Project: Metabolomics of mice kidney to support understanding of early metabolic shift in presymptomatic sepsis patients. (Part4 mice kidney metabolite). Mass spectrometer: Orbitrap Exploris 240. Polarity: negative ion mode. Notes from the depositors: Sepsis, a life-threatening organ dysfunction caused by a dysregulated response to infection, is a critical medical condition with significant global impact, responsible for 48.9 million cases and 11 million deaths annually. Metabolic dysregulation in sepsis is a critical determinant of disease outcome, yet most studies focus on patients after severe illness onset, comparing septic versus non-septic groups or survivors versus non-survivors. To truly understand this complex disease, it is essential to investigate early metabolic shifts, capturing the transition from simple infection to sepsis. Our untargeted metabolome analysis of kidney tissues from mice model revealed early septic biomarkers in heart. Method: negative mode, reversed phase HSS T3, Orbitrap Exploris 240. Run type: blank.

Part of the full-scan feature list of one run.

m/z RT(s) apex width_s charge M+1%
193.857 511 7.2e4 52 - -
269.877 511 6.6e4 40 - -
93.909 511 5.4e4 23 - -
295.882 511 5.2e4 63 - -
86.947 511 5.1e4 23 - -
358.841 511 4.8e4 72 - -
309.857 511 4.3e4 62 - -
178.911 511 4.2e4 20 - -
349.903 511 3.9e4 23 - -
213.873 512 8.1e4 54 - -
592.836 512 7.1e4 37 - -
466.816 512 6.5e4 40 - -
402.867 512 4.0e4 67 - -
738.767 512 4.0e4 22 - -
294.880 512 3.6e4 18 - -
464.880 512 3.4e4 16 - -
328.904 513 8.6e4 76 - -
275.906 513 6.8e4 62 - -
647.046 513 4.2e4 6 - -
309.153 513 3.8e4 9 - -
172.909 513 3.3e4 12 - -
221.843 513 3.3e4 16 - -
541.824 513 3.1e4 18 - -
666.841 513 3.1e4 9 - -
426.103 513 3.0e4 6 - -
195.811 513 2.8e4 13 - -
690.751 513 2.6e4 5 - -
374.132 513 2.5e4 3 - -
223.901 513 1.1e5 28 - -
292.883 513 4.0e4 24 - -
604.792 513 4.0e4 14 - -
266.896 513 3.4e4 18 - -
141.936 513 2.5e4 9 - -
433.128 514 6.9e4 7 - -
220.896 514 6.8e4 60 - -
382.131 514 6.3e4 7 - -
443.083 514 6.0e4 5 - -
325.833 514 5.9e4 43 - -
126.874 514 4.2e4 52 - -
511.071 514 3.7e4 7 - -
176.949 514 3.6e4 6 - -
251.938 514 3.0e4 23 - -
175.910 514 2.9e4 14 - -
148.939 514 2.6e4 5 - -
239.870 514 2.5e4 6 - -
477.778 514 2.5e4 7 - -
589.761 515 7.1e4 54 - -
165.844 515 6.0e4 37 - -
270.971 515 4.0e4 31 - -
173.876 515 3.3e4 5 - -
202.929 515 3.1e4 18 - -
468.816 515 2.7e4 12 - -
204.018 515 5.2e4 31 - -
660.824 515 5.1e4 16 - -
310.857 515 4.7e4 51 - -
480.811 515 4.4e4 65 - -
216.870 515 3.4e4 20 - -
327.906 515 3.1e4 12 - -
306.908 515 2.7e4 11 - -
397.138 516 6.0e4 52 - -
260.917 516 5.0e4 89 - -
256.868 516 4.4e4 59 - -
224.909 516 3.1e4 13 - -
227.796 516 2.6e4 3 - -
209.834 517 1.2e5 56 - -
102.932 517 8.5e4 3 - -
184.856 517 7.6e4 51 - -
233.155 517 6.3e4 3 - -
174.926 517 6.1e4 59 - -
225.799 517 5.8e4 20 - -
312.836 517 5.8e4 11 - -
131.935 517 4.5e4 11 - -
197.924 517 3.8e4 12 - -
305.870 517 3.7e4 26 - -
199.851 517 3.7e4 4 - -
425.170 517 3.3e4 12 - -
197.808 517 3.3e4 43 - -
251.852 517 2.9e4 10 - -
135.895 517 2.8e4 7 - -
283.856 517 5.5e4 54 - -
174.908 517 5.0e4 56 - -
318.798 517 4.5e4 33 - -
624.707 517 3.8e4 16 - -
556.720 517 3.3e4 12 - -
187.889 517 2.9e4 5 - -
521.774 518 1.2e5 105 - -
247.902 518 8.9e4 58 - -
406.846 518 5.7e4 26 - -
622.761 518 5.0e4 45 - -
333.864 518 2.7e4 5 - -
237.959 518 2.7e4 6 - -
146.943 518 2.5e4 5 - -
443.831 519 1.1e5 87 - -
223.902 519 9.5e4 9 - -
511.828 519 6.0e4 32 - -
497.849 519 5.2e4 43 - -
222.901 519 4.6e4 9 - -
324.881 519 4.6e4 55 - -
489.826 519 4.0e4 26 - -
657.749 519 3.9e4 32 - -
756.740 519 3.4e4 11 - -
573.788 519 3.3e4 16 - -
396.891 519 9.0e4 83 - -
207.976 519 6.0e4 41 - -
536.805 519 5.1e4 64 - -
157.863 519 4.8e4 39 - -
598.854 519 4.4e4 16 - -
544.819 519 4.2e4 12 - -
327.831 519 3.7e4 26 - -
672.780 519 3.2e4 29 - -
305.860 519 3.0e4 7 - -
278.890 519 2.9e4 9 - -
518.831 519 2.6e4 3 - -
99.962 519 2.6e4 9 - -
353.849 520 4.6e4 53 - -
619.767 520 4.1e4 15 - -
185.875 520 3.0e4 5 - -
191.946 520 2.9e4 12 - -
261.881 520 2.7e4 5 - -
178.904 520 2.7e4 18 - -
557.870 520 2.5e4 12 - -
576.862 521 4.1e4 47 - -
270.971 521 3.7e4 6 - -
426.829 521 3.6e4 13 - -
474.781 521 3.3e4 41 - -
594.837 521 2.9e4 11 - -
617.768 521 2.9e4 10 - -
320.834 521 2.7e4 5 - -
418.846 521 2.6e4 6 - -
456.861 521 1.2e5 73 - -
458.161 521 1.0e5 3 - -
340.854 521 9.4e4 96 - -
448.132 521 7.0e4 3 - -
190.934 521 6.5e4 13 - -
165.933 521 5.2e4 48 - -
350.858 521 4.1e4 9 - -
124.891 521 3.4e4 14 - -
357.922 521 3.3e4 23 - -
527.808 521 3.0e4 6 - -
405.849 521 2.8e4 5 - -
209.929 521 2.7e4 9 - -
188.888 521 2.5e4 4 - -
482.811 521 2.4e4 12 - -
724.703 522 5.8e4 26 - -
523.774 522 5.1e4 38 - -
390.873 522 4.7e4 41 - -
187.873 522 3.3e4 5 - -
218.952 522 3.1e4 11 - -
520.911 522 3.1e4 13 - -
417.848 522 3.1e4 10 - -
219.951 523 9.6e4 19 - -
593.795 523 5.6e4 39 - -
302.912 523 5.5e4 47 - -
262.858 523 3.3e4 7 - -
330.899 523 3.0e4 7 - -
87.009 523 2.9e4 6 - -
260.902 523 2.8e4 15 - -
304.909 523 8.8e4 20 - -
226.900 523 7.7e4 64 - -
257.919 523 3.5e4 20 - -
582.881 523 3.5e4 5 - -
75.009 523 3.4e4 4 - -
355.849 523 3.4e4 7 - -
579.811 523 3.0e4 9 - -
274.960 523 2.7e4 5 - -
275.879 523 2.4e4 7 - -
310.931 524 1.0e5 78 - -
586.818 524 5.4e4 54 - -
346.863 524 4.4e4 67 - -
747.693 524 4.2e4 3 - -
87.925 524 3.6e4 12 - -
288.937 524 3.4e4 17 - -
481.792 524 3.1e4 5 - -
378.918 525 1.2e5 64 - -
188.933 525 9.4e4 101 - -
173.909 525 5.6e4 61 - -
292.869 525 5.2e4 8 - -
349.867 525 4.8e4 11 - -
206.855 525 4.7e4 5 - -
132.923 525 4.1e4 11 - -
403.850 525 3.5e4 6 - -
388.874 525 1.2e5 64 - -
412.192 527 9.4e4 7 - -
349.903 527 4.2e4 5 - -
136.863 527 1.1e5 10 - -
561.175 527 1.0e5 5 - -
935.512 527 1.0e5 4 - -
300.920 527 1.0e5 7 - -
761.197 527 9.9e4 5 - -
793.135 527 7.9e4 6 - -
229.937 527 7.9e4 9 - -
647.205 528 1.3e5 5 - -
715.200 528 1.2e5 5 - -
557.198 528 1.0e5 4 - -
131.944 528 9.8e4 4 - -
569.306 528 9.7e4 4 - -
102.934 528 9.6e4 12 - -
102.827 528 9.2e4 3 - -
755.181 528 9.2e4 5 - -
677.238 528 9.0e4 6 - -
455.312 528 8.7e4 4 - -
146.966 528 7.7e4 16 - -
611.155 528 7.5e4 5 - -
203.074 528 7.5e4 4 - -
562.180 528 7.2e4 3 - -
633.227 528 6.9e4 5 - -
114.329 528 6.7e4 3 - -
91.004 528 6.0e4 14 - -
147.939 528 5.9e4 7 - -
655.164 528 5.8e4 3 - -
391.908 528 5.5e4 5 - -
629.219 528 5.3e4 5 - -
574.144 528 1.2e5 4 - -
945.522 528 1.2e5 3 - -
677.460 528 1.0e5 3 - -
495.267 528 9.7e4 4 - -
313.165 528 8.8e4 4 - -
669.161 528 8.5e4 4 - -
737.148 528 7.6e4 3 - -
687.193 528 7.6e4 5 - -
555.195 528 7.3e4 5 - -
874.534 528 7.1e4 3 - -
189.940 528 7.1e4 6 - -
353.200 528 6.8e4 3 - -
141.936 528 4.2e4 8 - -
293.179 529 1.0e5 4 - -
572.147 529 9.0e4 5 - -
175.942 529 7.6e4 6 - -
726.150 529 6.1e4 5 - -
248.922 529 5.5e4 4 - -
186.114 529 5.4e4 6 - -
187.098 529 5.1e4 12 - -
390.906 530 1.2e5 8 - -
692.204 530 1.0e5 6 - -
157.931 530 1.0e5 9 - -
185.947 530 7.8e4 8 - -
84.991 530 7.1e4 5 - -
152.978 530 6.6e4 8 - -
649.130 530 6.5e4 4 - -
555.239 530 6.5e4 5 - -
615.193 530 6.5e4 4 - -
393.250 530 1.3e5 3 - -
145.941 530 8.7e4 34 - -
101.981 530 4.5e4 49 - -
614.187 530 4.3e4 3 - -
436.132 531 9.9e4 3 - -
133.906 531 8.4e4 2 - -
178.904 532 2.8e4 4 - -
136.984 532 3.4e4 8 - -
222.841 532 3.0e4 8 - -
157.863 533 3.1e4 11 - -
598.854 534 4.2e4 3 - -
517.780 534 2.6e4 6 - -
171.886 534 5.3e4 12 - -
151.884 534 5.0e4 28 - -
524.775 534 3.7e4 5 - -
102.957 534 3.6e4 19 - -
172.909 534 2.8e4 10 - -
219.951 535 9.8e4 23 - -
660.823 535 4.8e4 65 - -
488.779 535 3.2e4 5 - -
292.883 535 3.1e4 9 - -
124.891 535 3.0e4 9 - -
611.717 535 2.5e4 4 - -
200.859 536 1.3e5 3 - -
223.901 536 9.0e4 10 - -
312.837 536 7.6e4 4 - -
530.025 536 6.4e4 3 - -
136.892 536 6.3e4 5 - -
120.908 536 5.3e4 6 - -
86.947 536 4.4e4 21 - -
225.799 536 4.2e4 9 - -
355.158 536 4.1e4 7 - -
229.862 536 4.1e4 5 - -
227.796 536 4.1e4 5 - -
199.851 536 3.9e4 20 - -
115.903 536 3.7e4 6 - -
271.874 536 3.6e4 22 - -
582.881 536 3.5e4 16 - -
99.962 536 3.4e4 5 - -
251.938 536 3.2e4 11 - -
135.895 536 2.9e4 4 - -
544.998 536 1.2e5 3 - -
447.144 536 1.1e5 7 - -
396.146 536 8.9e4 7 - -
525.087 536 7.6e4 7 - -
143.914 536 7.1e4 5 - -
411.094 536 4.6e4 3 - -
176.875 536 4.5e4 11 - -
197.808 536 3.9e4 9 - -
425.170 536 3.7e4 6 - -
498.102 536 3.5e4 3 - -
330.899 536 3.4e4 9 - -
221.842 536 3.3e4 9 - -
509.114 536 3.0e4 5 - -
457.099 537 9.6e4 6 - -
515.131 537 6.2e4 5 - -
661.061 537 5.7e4 9 - -
209.919 537 4.2e4 7 - -
171.879 537 4.0e4 13 - -
204.018 537 3.8e4 22 - -
657.749 537 3.7e4 12 - -
417.848 537 3.4e4 8 - -
173.876 537 2.8e4 3 - -
593.075 538 7.0e4 5 - -
175.910 538 4.4e4 11 - -
155.897 538 4.0e4 17 - -
380.922 538 3.7e4 13 - -
778.710 538 3.1e4 4 - -
176.949 538 3.1e4 7 - -
320.833 538 2.5e4 5 - -
285.853 538 5.7e4 12 - -
293.179 539 4.5e4 13 - -
747.692 539 3.4e4 11 - -
149.004 539 2.9e4 5 - -
182.902 539 2.9e4 12 - -
539.825 539 2.7e4 3 - -
210.867 540 3.6e4 8 - -
295.881 540 3.5e4 9 - -
624.707 540 3.1e4 4 - -
519.778 540 3.1e4 5 - -
159.947 540 3.0e4 6 - -
132.923 540 2.9e4 12 - -
483.792 540 2.7e4 7 - -
448.147 540 2.7e4 5 - -
212.921 540 4.3e4 11 - -
289.895 540 4.3e4 70 - -
325.907 540 3.7e4 17 - -
619.767 540 3.6e4 12 - -
206.855 540 3.5e4 10 - -
464.880 540 2.9e4 7 - -
673.742 541 4.2e4 13 - -
323.169 541 4.1e4 11 - -
308.864 541 3.5e4 7 - -
147.942 541 3.3e4 11 - -
251.914 541 2.7e4 5 - -
451.808 542 4.0e4 21 - -
414.851 542 3.6e4 4 - -
520.911 542 3.4e4 15 - -
672.780 542 3.4e4 26 - -
624.754 542 3.4e4 13 - -
256.867 542 3.3e4 20 - -
190.888 542 3.3e4 14 - -
474.781 542 3.1e4 5 - -
218.952 542 3.1e4 9 - -
544.819 542 3.1e4 13 - -
350.857 542 2.6e4 5 - -
421.188 542 6.0e4 3 - -
219.845 542 4.9e4 323 - -
263.866 542 3.6e4 20 - -
178.961 542 3.5e4 5 - -
644.849 542 2.5e4 6 - -
232.840 542 2.4e4 7 - -
400.069 543 8.9e4 3 - -
431.107 543 6.5e4 3 - -
421.078 543 6.5e4 3 - -
489.175 543 5.3e4 3 - -
438.178 543 5.0e4 3 - -
121.923 543 4.1e4 14 - -
274.859 543 3.6e4 13 - -
89.941 543 3.4e4 14 - -
355.849 543 3.0e4 10 - -
134.988 543 2.8e4 7 - -
498.850 544 3.0e4 7 - -
238.858 544 2.7e4 16 - -
482.138 544 1.1e5 5 - -
367.906 544 1.0e5 35 - -
550.125 544 6.4e4 4 - -
510.083 544 6.0e4 3 - -
738.022 544 5.9e4 3 - -
492.166 544 5.0e4 3 - -
384.874 544 4.3e4 9 - -
262.858 544 4.3e4 6 - -
357.922 544 3.8e4 14 - -
214.926 544 3.1e4 7 - -
181.907 544 3.0e4 10 - -
550.799 544 3.0e4 10 - -
306.908 544 2.9e4 13 - -
508.086 545 6.5e4 3 - -
455.188 545 5.5e4 8 - -
383.221 545 5.3e4 5 - -
434.137 545 5.2e4 3 - -
444.165 545 4.8e4 3 - -
480.140 545 4.6e4 3 - -
417.208 545 4.5e4 3 - -
152.978 545 3.2e4 4 - -
582.136 545 3.2e4 3 - -
372.901 546 3.5e4 14 - -
120.908 546 3.8e4 11 - -
114.949 546 3.6e4 14 - -
678.796 546 3.4e4 8 - -
131.935 546 3.1e4 10 - -
344.864 546 2.5e4 4 - -
417.848 546 2.4e4 5 - -
349.903 547 3.7e4 9 - -
191.932 547 3.5e4 4 - -
319.890 547 3.4e4 9 - -
342.854 548 3.9e4 23 - -
611.717 548 2.8e4 26 - -
522.192 548 9.4e4 4 - -
